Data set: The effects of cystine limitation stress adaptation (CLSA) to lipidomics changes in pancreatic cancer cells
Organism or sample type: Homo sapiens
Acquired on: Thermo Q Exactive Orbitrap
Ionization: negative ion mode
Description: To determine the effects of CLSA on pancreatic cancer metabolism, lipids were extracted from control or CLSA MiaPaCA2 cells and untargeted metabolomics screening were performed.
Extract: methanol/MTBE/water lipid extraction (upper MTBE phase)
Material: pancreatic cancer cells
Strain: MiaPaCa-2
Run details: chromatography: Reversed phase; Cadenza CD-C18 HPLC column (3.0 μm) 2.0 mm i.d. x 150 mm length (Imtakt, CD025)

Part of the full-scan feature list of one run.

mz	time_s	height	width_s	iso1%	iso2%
345.120	642	1.7e5	37	-	-
338.110	642	1.7e5	16	-	-
226.967	642	1.7e5	13	-	-
387.166	642	1.6e5	35	-	-
472.883	642	1.6e5	23	-	-
341.161	642	1.5e5	23	-	-
422.167	642	1.5e5	26	-	-
425.159	642	1.4e5	13	-	-
465.198	642	1.4e5	20	-	-
445.172	642	1.4e5	20	-	-
431.229	642	1.4e5	24	-	-
365.182	642	9.7e4	33	-	-
451.219	642	9.1e4	26	-	-
165.020	642	8.5e4	61	-	-
563.235	642	7.7e4	70	-	-
494.189	642	7.7e4	16	-	-
326.904	642	7.5e4	26	-	-
275.077	642	6.7e4	28	-	-
254.927	642	6.3e4	18	-	-
497.224	642	6.1e4	60	-	-
528.231	642	5.7e4	21	-	-
589.251	642	5.4e4	28	-	-
172.071	642	5.1e4	51	-	-
349.114	642	5.0e4	26	-	-
361.151	645	5.5e5	28	26	-
331.140	645	5.2e5	18	19	-
317.161	645	5.2e5	18	-	-
257.103	645	5.1e5	26	-	-
303.109	645	4.9e5	28	-	-
301.130	645	4.8e5	21	-	-
203.057	645	4.6e5	15	-	-
408.151	645	4.5e5	18	-	-
259.082	645	4.4e5	21	-	-
403.198	645	4.4e5	21	-	-
189.041	645	4.3e5	13	-	-
391.198	645	4.2e5	18	-	-
537.255	645	4.2e5	18	-	-
271.119	645	4.1e5	24	-	-
392.156	645	4.1e5	15	-	-
452.178	645	3.9e5	21	-	-
241.109	645	3.9e5	31	-	-
447.224	645	3.8e5	18	25	-
378.141	645	3.7e5	18	-	-
363.167	645	3.7e5	28	-	-
389.182	645	3.6e5	18	-	-
499.365	645	3.6e5	15	-	-
405.177	645	3.6e5	21	-	-
431.193	645	3.5e5	21	-	-
315.145	645	3.5e5	23	-	-
477.235	645	3.5e5	18	-	-
359.172	645	3.4e5	18	-	-
403.162	645	3.3e5	20	-	-
437.204	645	3.3e5	13	-	-
350.110	645	3.3e5	18	-	-
204.974	645	3.3e5	21	-	-
227.093	645	3.2e5	28	-	-
239.093	645	3.1e5	33	-	-
175.062	645	3.1e5	20	-	-
377.146	645	3.0e5	26	-	-
475.219	645	2.9e5	16	-	-
339.210	645	2.9e5	13	-	-
334.115	645	2.9e5	16	-	-
449.203	645	2.8e5	18	-	-
329.161	645	2.8e5	21	-	-
436.183	645	2.8e5	21	-	-
271.082	645	2.8e5	15	-	-
245.067	645	2.7e5	21	-	-
521.260	645	2.7e5	21	-	-
349.151	645	2.7e5	26	-	-
489.235	645	2.7e5	18	-	-
496.204	645	2.6e5	16	-	-
611.295	645	2.6e5	25	-	-
433.172	645	2.6e5	18	-	-
335.135	645	2.6e5	28	-	-
321.156	645	2.6e5	18	-	-
394.136	645	2.5e5	18	-	-
332.922	645	2.5e5	18	-	-
359.135	645	2.5e5	26	-	-
526.214	645	2.5e5	18	-	-
156.982	645	2.5e5	26	-	-
220.969	645	2.5e5	16	-	-
215.057	645	2.5e5	24	-	-
269.212	645	2.4e5	31	-	-
283.119	645	2.4e5	16	-	-
401.182	645	2.4e5	24	-	-
473.283	645	2.4e5	15	-	-
421.209	645	2.4e5	18	-	-
310.931	645	2.3e5	13	-	-
465.235	645	2.3e5	13	-	-
451.182	645	2.3e5	16	-	-
481.229	645	2.2e5	23	-	-
352.125	645	2.2e5	18	-	-
466.194	645	2.2e5	24	-	-
509.224	645	2.2e5	21	-	-
322.115	645	2.2e5	15	-	-
454.193	645	2.2e5	18	-	-
461.240	645	2.1e5	13	-	-
553.250	645	2.1e5	23	30	-
329.125	645	2.1e5	21	-	-
549.255	645	2.1e5	16	-	-
535.239	645	2.1e5	20	-	-
373.187	645	2.1e5	21	-	-
482.189	645	2.0e5	16	-	-
313.130	645	2.0e5	28	-	-
423.188	645	2.0e5	21	-	-
429.177	645	2.0e5	16	-	-
241.072	645	1.9e5	20	-	-
387.203	645	1.8e5	16	-	-
577.251	645	1.8e5	23	-	-
503.250	645	1.8e5	18	-	-
257.140	645	1.8e5	33	-	-
290.133	645	1.8e5	18	-	-
400.910	645	1.8e5	21	-	-
319.104	645	1.8e5	28	-	-
327.145	645	1.7e5	18	-	-
421.172	645	1.7e5	30	-	-
477.198	645	1.7e5	24	-	-
420.152	645	1.7e5	13	-	-
419.156	645	1.6e5	25	-	-
393.177	645	1.5e5	28	-	-
551.270	645	1.1e5	27	-	-
579.267	645	1.1e5	13	-	-
323.135	645	1.1e5	30	-	-
577.288	645	1.1e5	22	-	-
361.187	645	1.0e5	26	-	-
507.245	645	1.0e5	34	-	-
429.213	645	1.0e5	21	-	-
495.245	645	9.7e4	20	-	-
492.209	645	9.6e4	15	-	-
363.130	645	9.4e4	39	-	-
489.271	645	9.2e4	21	-	-
591.267	645	8.9e4	31	-	-
410.167	645	8.7e4	37	-	-
141.057	645	8.5e4	36	-	-
293.176	645	8.4e4	26	-	-
401.145	645	8.4e4	29	-	-
415.195	645	8.3e4	33	-	-
369.156	645	7.9e4	23	-	-
595.299	645	7.9e4	26	-	-
395.193	645	7.8e4	30	-	-
570.242	645	7.8e4	18	-	-
311.114	645	7.5e4	15	-	-
449.167	645	7.3e4	55	-	-
531.207	645	7.3e4	37	-	-
623.295	645	7.0e4	21	-	-
434.167	645	6.6e4	27	-	-
478.194	645	6.5e4	21	-	-
297.135	645	6.3e4	28	-	-
568.262	645	6.1e4	18	-	-
186.086	645	5.9e4	79	-	-
146.940	645	5.9e4	23	-	-
365.025	645	5.8e4	38	-	-
183.103	645	5.8e4	17	-	-
339.145	645	5.8e4	39	-	-
438.198	645	5.7e4	18	-	-
539.271	645	5.6e4	39	-	-
275.114	648	3.9e5	20	-	-
333.156	648	3.9e5	23	14	-
299.114	648	3.2e5	33	-	-
190.929	648	2.8e5	18	-	-
417.177	648	2.6e5	31	-	-
396.152	648	2.6e5	15	-	-
433.209	648	2.6e5	21	-	-
373.151	648	2.6e5	23	-	-
447.188	648	2.5e5	26	-	-
321.120	648	2.5e5	26	-	-
461.203	648	2.4e5	23	-	-
289.093	648	2.4e5	31	-	-
347.172	648	2.4e5	26	-	-
519.245	648	2.3e5	18	-	-
242.944	648	2.3e5	41	-	-
301.093	648	2.1e5	21	-	-
380.157	648	2.1e5	18	-	-
510.220	648	2.0e5	21	-	-
307.140	648	2.0e5	25	-	-
450.198	648	1.9e5	15	-	-
264.934	648	1.9e5	26	-	-
459.224	648	1.9e5	18	-	-
480.209	648	1.9e5	18	-	-
435.224	648	1.8e5	24	-	-
494.226	648	1.7e5	18	-	-
271.228	648	1.7e5	84	-	-
505.229	648	1.7e5	33	-	-
521.224	648	1.7e5	20	-	-
508.204	648	1.6e5	20	-	-
159.031	648	1.6e5	20	-	-
438.162	648	1.6e5	23	-	-
348.130	648	1.6e5	16	-	-
258.916	648	1.5e5	25	-	-
337.030	648	1.4e5	20	-	-
308.099	648	1.3e5	15	-	-
473.203	648	1.3e5	21	-	-
155.036	648	9.0e4	18	-	-
450.162	648	8.7e4	24	-	-
406.136	648	8.4e4	46	-	-
285.171	648	8.2e4	17	-	-
375.203	648	8.1e4	25	-	-
566.246	648	8.0e4	18	-	-
365.146	648	7.6e4	28	-	-
531.245	648	7.6e4	27	-	-
